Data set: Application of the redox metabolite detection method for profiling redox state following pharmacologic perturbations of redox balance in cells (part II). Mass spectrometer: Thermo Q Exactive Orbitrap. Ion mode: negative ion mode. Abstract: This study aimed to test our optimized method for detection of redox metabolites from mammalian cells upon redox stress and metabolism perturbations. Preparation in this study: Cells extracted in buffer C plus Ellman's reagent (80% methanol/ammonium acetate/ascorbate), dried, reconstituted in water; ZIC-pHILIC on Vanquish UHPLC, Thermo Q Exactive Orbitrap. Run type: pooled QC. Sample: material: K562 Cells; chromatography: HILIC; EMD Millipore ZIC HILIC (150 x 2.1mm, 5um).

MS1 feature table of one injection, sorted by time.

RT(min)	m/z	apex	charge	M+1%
5.69	472.942	6.6e4	-	-
5.73	237.125	8.4e5	-	-
5.73	289.038	7.2e5	1	13
5.73	333.092	4.8e5	-	-
5.73	89.034	4.6e5	-	-
5.73	89.047	4.6e5	-	-
5.73	100.986	3.4e5	-	-
5.73	118.005	2.7e5	-	-
5.73	217.036	1.5e5	-	-
5.73	418.943	1.5e5	-	-
5.73	427.940	1.4e5	-	-
5.73	279.233	1.4e5	-	-
5.73	326.188	1.3e5	-	-
5.73	122.968	1.2e5	-	-
5.73	297.883	1.1e5	-	-
5.73	628.038	1.0e5	-	-
5.73	395.008	9.9e4	-	-
5.73	337.013	8.6e4	-	-
5.73	288.053	7.8e4	-	-
5.73	340.204	7.5e4	-	-
5.73	299.035	7.3e4	-	-
5.73	352.971	7.2e4	-	-
5.73	220.147	7.2e4	-	-
5.73	238.109	7.0e4	-	-
5.73	235.134	6.9e4	-	-
5.73	323.063	6.9e4	-	-
5.73	298.047	6.7e4	-	-
5.73	288.109	6.5e4	-	-
5.73	496.889	6.1e4	-	-
5.77	137.105	9.5e5	-	-
5.77	130.092	4.4e5	-	-
5.77	247.063	3.1e5	1	2
5.77	456.940	2.9e5	1	33
5.77	458.903	1.7e5	-	-
5.77	112.052	1.4e5	-	-
5.77	264.161	1.2e5	-	-
5.77	223.028	1.1e5	-	-
5.77	253.145	1.0e5	-	-
5.77	492.944	9.4e4	-	-
5.77	289.030	9.1e4	-	-
5.77	460.901	8.7e4	-	-
5.77	394.924	7.6e4	-	-
5.77	288.986	7.4e4	-	-
5.77	352.015	6.7e4	-	-
5.77	267.073	6.1e4	-	-
5.79	261.062	7.5e4	-	-
5.80	99.009	3.0e5	-	-
5.80	125.047	2.9e5	-	-
5.80	131.085	2.5e5	-	-
5.80	129.056	1.4e5	-	-
5.80	238.128	1.2e5	-	-
5.80	226.084	1.2e5	-	-
5.80	174.077	9.8e4	-	-
5.80	223.040	9.5e4	-	-
5.80	250.145	8.9e4	-	-
5.80	334.096	8.8e4	-	-
5.80	246.067	7.7e4	-	-
5.80	372.971	7.6e4	-	-
5.80	321.001	7.2e4	-	-
5.80	245.039	7.0e4	-	-
5.80	371.067	6.5e4	-	-
5.80	300.113	5.8e4	-	-
5.84	421.227	4.5e5	1	30
5.84	130.083	3.7e5	-	-
5.84	78.986	3.6e5	-	-
5.84	122.025	8.9e4	-	-
5.84	284.268	6.7e4	-	-
5.86	349.059	8.8e4	-	-
5.86	480.073	8.8e4	-	-
5.87	116.072	4.9e5	-	-
5.87	178.072	2.5e5	-	-
5.87	394.987	2.2e5	-	-
5.87	294.994	1.8e5	-	-
5.87	213.982	1.4e5	-	-
5.87	132.094	1.2e5	-	-
5.87	102.056	1.0e5	-	-
5.87	151.040	9.1e4	-	-
5.87	221.155	8.0e4	-	-
5.87	235.040	7.6e4	-	-
5.87	229.959	7.5e4	-	-
5.87	340.204	6.7e4	-	-
5.87	148.994	6.5e4	-	-
5.87	288.930	6.5e4	-	-
5.87	309.101	6.0e4	-	-
5.87	262.098	5.8e4	-	-
5.91	111.009	6.9e5	-	-
5.91	142.999	6.3e5	-	-
5.91	165.077	5.8e5	-	-
5.91	263.095	1.5e5	-	-
5.91	144.030	1.1e5	-	-
5.91	208.986	8.4e4	-	-
5.91	219.078	7.0e4	-	-
5.91	232.974	6.6e4	-	-
5.91	293.997	6.5e4	-	-
5.91	223.029	5.7e4	-	-
5.93	365.091	9.2e4	-	-
5.95	143.108	7.2e5	-	-
5.95	121.030	6.4e5	-	-
5.95	158.127	1.0e5	-	-
5.95	90.971	9.9e4	-	-
5.95	265.057	9.0e4	-	-
5.95	534.027	6.0e4	-	-
5.95	98.025	5.9e4	-	-
5.98	340.071	1.6e5	1	5
6.00	429.153	2.2e5	-	-
6.02	112.988	7.5e5	-	-
6.02	348.030	2.0e5	1	20
6.02	377.100	6.7e4	-	-
6.02	245.039	5.8e4	-	-
6.04	399.082	1.4e5	1	19
6.04	643.021	1.1e5	-	-
6.05	226.997	7.2e5	-	-
6.05	225.065	3.3e5	1	14
6.05	228.994	3.1e5	-	-
6.05	194.991	1.8e5	-	-
6.05	287.008	1.2e5	-	-
6.05	193.024	1.1e5	-	-
6.05	322.060	1.1e5	-	-
6.05	100.040	1.0e5	-	-
6.05	131.024	8.6e4	-	-
6.05	166.023	8.1e4	-	-
6.05	834.905	8.0e4	-	-
6.05	384.098	7.5e4	-	-
6.05	72.993	7.1e4	-	-
6.05	88.004	7.1e4	-	-
6.05	612.948	6.7e4	1	16
6.05	344.043	5.9e4	-	-
6.09	85.030	1.0e6	-	-
6.09	214.120	5.1e5	-	-
6.09	365.037	4.1e5	1	15
6.09	174.013	3.8e5	1	22
6.09	154.058	3.3e5	-	-
6.09	364.053	2.1e5	1	15
6.09	163.025	2.1e5	-	-
6.09	177.041	2.0e5	-	-
6.09	355.053	1.1e5	-	-
6.09	115.004	1.0e5	-	-
6.09	103.999	9.9e4	-	-
6.09	116.051	9.7e4	-	-
6.09	128.041	9.7e4	-	-
6.09	264.013	8.6e4	-	-
6.09	191.039	7.8e4	-	-
6.09	415.010	7.3e4	-	-
6.09	105.046	7.2e4	-	-
6.09	176.028	6.8e4	-	-
6.09	149.043	6.8e4	-	-
6.09	270.986	6.7e4	-	-
6.09	856.890	6.3e4	-	-
6.13	233.031	1.1e6	1	11
6.13	102.020	3.3e5	-	-
6.13	148.034	1.2e5	-	-
6.13	112.012	9.7e4	-	-
6.13	369.008	9.2e4	-	-
6.13	390.050	7.1e4	-	-
6.13	299.069	6.6e4	-	-
6.13	288.061	6.5e4	-	-
6.13	395.001	6.3e4	-	-
6.15	401.058	2.5e5	-	-
6.15	354.108	1.7e5	1	21
6.16	145.014	4.5e5	-	-
6.16	324.034	3.3e5	-	-
6.16	101.061	2.2e5	-	-
6.16	239.077	9.4e4	-	-
6.16	143.072	8.3e4	-	-
6.16	414.171	6.0e4	-	-
6.16	550.106	6.0e4	-	-
6.20	342.599	2.1e5	-	-
6.20	608.975	2.0e5	-	-
6.20	272.026	1.2e5	-	-
6.20	321.047	9.7e4	1	30
6.22	280.044	2.0e5	-	-
6.23	143.108	6.7e5	-	-
6.23	685.205	4.9e5	1	34
6.23	525.119	1.4e5	1	29
6.23	250.034	1.4e5	-	-
6.23	567.973	1.1e5	-	-
6.23	213.997	9.9e4	-	-
6.23	320.082	7.0e4	-	-
6.23	405.030	6.7e4	-	-
6.27	342.097	5.2e5	1	7
6.27	146.966	2.4e5	-	-
6.27	270.102	1.4e5	-	-
6.27	475.059	9.9e4	1	24
6.27	342.045	8.4e4	-	-
6.27	190.010	7.0e4	-	-
6.27	289.102	6.6e4	-	-
6.27	116.035	6.2e4	-	-
6.29	501.925	6.6e4	-	-
6.29	221.105	6.5e4	-	-
6.31	213.013	7.0e5	-	-
6.31	333.092	4.4e5	1	17
6.31	253.032	2.5e5	-	-
6.31	411.128	1.4e5	-	-
6.31	144.111	9.7e4	-	-
6.31	352.214	8.8e4	1	31
6.31	273.076	7.5e4	-	-
6.31	210.039	7.0e4	-	-
6.31	234.995	6.5e4	-	-
6.31	396.088	6.4e4	-	-
6.33	301.042	1.1e5	-	-
6.34	430.085	4.4e5	1	13
6.34	364.038	2.1e5	-	-
6.34	409.110	1.5e5	-	-
6.34	268.044	1.2e5	-	-
6.34	322.115	9.9e4	-	-
6.34	471.951	8.3e4	-	-
6.34	449.969	8.2e4	-	-
6.34	426.969	8.2e4	-	-
6.34	284.268	6.4e4	-	-
6.36	689.026	6.4e4	-	-
6.38	319.079	9.2e5	1	9
6.38	537.998	4.2e5	1	10
6.38	229.977	3.8e5	-	-
6.38	128.048	3.5e5	-	-
6.38	368.982	2.8e5	-	-
6.38	364.961	2.8e5	-	-
6.38	152.003	2.5e5	-	-
6.38	181.072	2.4e5	-	-
6.38	295.034	2.4e5	-	-
6.38	381.032	2.3e5	-	-
6.38	75.009	2.2e5	-	-
6.38	233.155	2.1e5	-	-
6.38	790.942	2.1e5	-	-
6.38	584.978	1.8e5	-	-
6.38	579.001	1.7e5	-	-
6.38	425.003	1.6e5	-	-
6.38	323.063	1.6e5	-	-
6.38	408.091	1.5e5	-	-
6.38	283.086	1.4e5	-	-
6.38	531.980	1.3e5	-	-
6.38	325.041	1.3e5	-	-
6.38	342.146	1.2e5	-	-
6.38	328.049	1.2e5	-	-
6.38	581.111	1.1e5	-	-
6.38	291.036	1.1e5	-	-
6.38	349.126	1.0e5	-	-
6.38	402.947	9.2e4	-	-
6.38	517.212	9.0e4	-	-
6.38	577.083	7.9e4	-	-
6.38	343.988	7.7e4	-	-
6.40	373.018	1.1e6	1	23
6.40	557.020	3.7e5	1	21
6.40	442.969	3.5e5	-	-
6.40	339.124	3.0e5	1	6
6.40	227.961	2.4e5	-	-
6.40	565.005	2.0e5	-	-
6.40	424.069	1.9e5	-	-
6.41	189.004	1.0e6	-	-
6.41	120.999	9.7e5	-	-
6.41	378.989	8.8e5	1	14
6.41	152.989	7.8e5	-	-
6.41	452.097	6.1e5	1	14
6.41	774.959	5.3e5	1	54
6.41	187.073	5.2e5	-	-
6.41	291.008	5.0e5	-	-
6.41	782.951	4.4e5	-	-
6.41	555.004	4.3e5	1	17
6.41	123.015	3.3e5	-	-
6.41	408.106	3.2e5	-	-
6.41	176.057	2.5e5	-	-
6.41	240.013	2.4e5	-	-
6.41	253.050	2.2e5	-	-
6.41	91.249	2.1e5	-	-
6.41	342.984	2.0e5	-	-
6.41	82.030	1.8e5	-	-
6.41	244.008	1.7e5	-	-
6.41	464.917	1.4e5	-	-
6.41	312.173	1.3e5	-	-
6.41	417.007	1.1e5	-	-
6.41	376.134	1.1e5	-	-
6.43	323.037	2.5e5	-	-
6.43	292.011	2.4e5	-	-
6.43	595.976	2.3e5	1	23
6.43	576.080	2.2e5	-	-
6.43	521.009	2.0e5	-	-
6.43	298.157	9.9e4	-	-
6.45	239.060	7.6e5	1	3
6.45	389.012	6.9e5	1	7
6.45	391.034	6.4e5	1	12
6.45	111.020	6.2e5	-	-
6.45	181.992	5.2e5	-	-
6.45	121.051	4.3e5	-	-
6.45	131.010	3.7e5	-	-
6.45	347.038	2.5e5	-	-
6.45	586.994	2.1e5	-	-
6.45	390.037	2.0e5	-	-
6.45	248.021	1.8e5	-	-
6.45	409.044	1.4e5	-	-
6.45	351.960	1.4e5	-	-
6.45	294.994	1.3e5	-	-
6.45	283.069	1.3e5	-	-
6.45	256.237	1.2e5	-	-
6.45	557.985	1.0e5	-	-
6.45	406.994	1.0e5	-	-
6.45	255.990	8.3e4	-	-
6.45	309.102	8.2e4	-	-
6.45	598.062	7.2e4	-	-
6.45	336.021	6.7e4	-	-
6.45	564.009	6.4e4	-	-
6.47	449.970	2.7e5	-	-
6.47	274.016	6.9e4	-	-
6.49	144.030	7.8e5	-	-
6.49	91.022	6.9e5	-	-
6.49	136.040	4.2e5	-	-
6.49	135.971	3.7e5	-	-
6.49	336.058	3.6e5	1	15
6.49	126.020	3.0e5	-	-
6.49	253.032	2.8e5	-	-
6.49	471.951	2.4e5	-	-
6.49	351.012	1.1e5	-	-
6.49	350.993	6.5e4	-	-
6.49	297.991	6.2e4	-	-
6.49	422.005	5.9e4	-	-
6.49	288.918	5.8e4	-	-
6.51	556.930	7.1e4	-	-
6.52	146.966	6.5e5	-	-
6.52	203.020	3.8e5	-	-
6.52	74.025	3.6e5	-	-
6.52	229.987	2.0e5	-	-
6.52	273.077	1.6e5	-	-
6.52	168.028	1.4e5	-	-
6.52	202.120	1.2e5	-	-
6.52	104.035	1.2e5	-	-
6.52	199.098	8.2e4	-	-
6.52	256.094	5.8e4	-	-
6.54	272.026	8.4e4	-	-
6.56	116.035	5.9e5	-	-
6.56	231.024	2.6e5	-	-
6.56	137.036	2.5e5	-	-
6.56	176.002	2.0e5	-	-
6.56	169.098	1.6e5	-	-
6.56	350.976	1.6e5	1	14
6.56	98.025	1.5e5	-	-
6.56	183.987	1.5e5	-	-
6.56	129.056	1.2e5	-	-
6.56	213.997	1.1e5	-	-
6.56	203.104	9.5e4	-	-
6.56	143.072	6.8e4	-	-
6.56	608.975	6.0e4	-	-
6.56	229.008	5.7e4	-	-
6.59	203.068	9.7e5	1	8
6.59	338.074	6.6e5	1	14
6.59	119.035	4.2e5	-	-
6.59	226.084	2.3e5	1	15
6.59	171.103	1.9e5	-	-
6.59	297.071	1.7e5	-	-
6.59	280.044	1.2e5	1	18
6.59	368.030	8.5e4	-	-
6.59	268.044	7.0e4	-	-
6.59	298.055	6.9e4	-	-
6.59	96.978	6.2e4	-	-
6.61	359.002	1.3e5	-	-
6.63	124.992	1.0e6	-	-
6.63	279.060	3.4e5	1	8
6.63	172.025	1.5e5	-	-
6.63	116.929	1.3e5	-	-
6.63	185.022	1.2e5	-	-
6.63	205.160	1.1e5	-	-
6.63	241.218	1.0e5	-	-
6.63	193.036	7.3e4	-	-
6.63	301.042	6.7e4	-	-
6.63	176.028	6.4e4	-	-
6.63	213.186	6.3e4	-	-
6.63	273.025	6.3e4	-	-
6.63	381.971	6.1e4	-	-
6.65	342.045	1.2e5	1	19
6.67	121.030	5.9e5	-	-
6.67	146.082	4.1e5	-	-
6.67	112.988	3.7e5	-	-
6.67	189.088	1.3e5	-	-
6.67	319.079	1.3e5	1	28
6.67	389.820	1.1e5	-	-
6.67	317.019	9.8e4	-	-
6.67	150.042	8.5e4	-	-
6.67	394.993	6.0e4	-	-
6.67	394.088	5.8e4	-	-
6.70	259.130	4.0e5	1	12
6.70	75.009	2.4e5	-	-
6.70	155.046	1.6e5	-	-
6.70	190.010	1.6e5	-	-
6.70	324.034	1.5e5	-	-
6.70	158.003	1.3e5	-	-
6.70	153.031	7.9e4	-	-
6.70	250.033	6.2e4	-	-
6.70	155.108	6.2e4	-	-
6.72	318.933	6.6e5	1	6
6.72	316.740	1.1e5	-	-
6.74	387.822	2.0e5	1	10
6.74	293.115	1.0e5	-	-
6.74	334.990	9.7e4	1	23
6.74	253.218	8.2e4	-	-
6.74	300.922	6.5e4	-	-
6.74	336.328	6.3e4	-	-
6.78	91.022	9.4e5	-	-
6.78	149.046	1.3e5	-	-
6.78	178.992	6.8e4	-	-
6.78	172.992	6.6e4	-	-
6.78	215.838	6.2e4	-	-
6.81	593.961	2.0e5	-	-
6.81	246.062	8.7e4	-	-
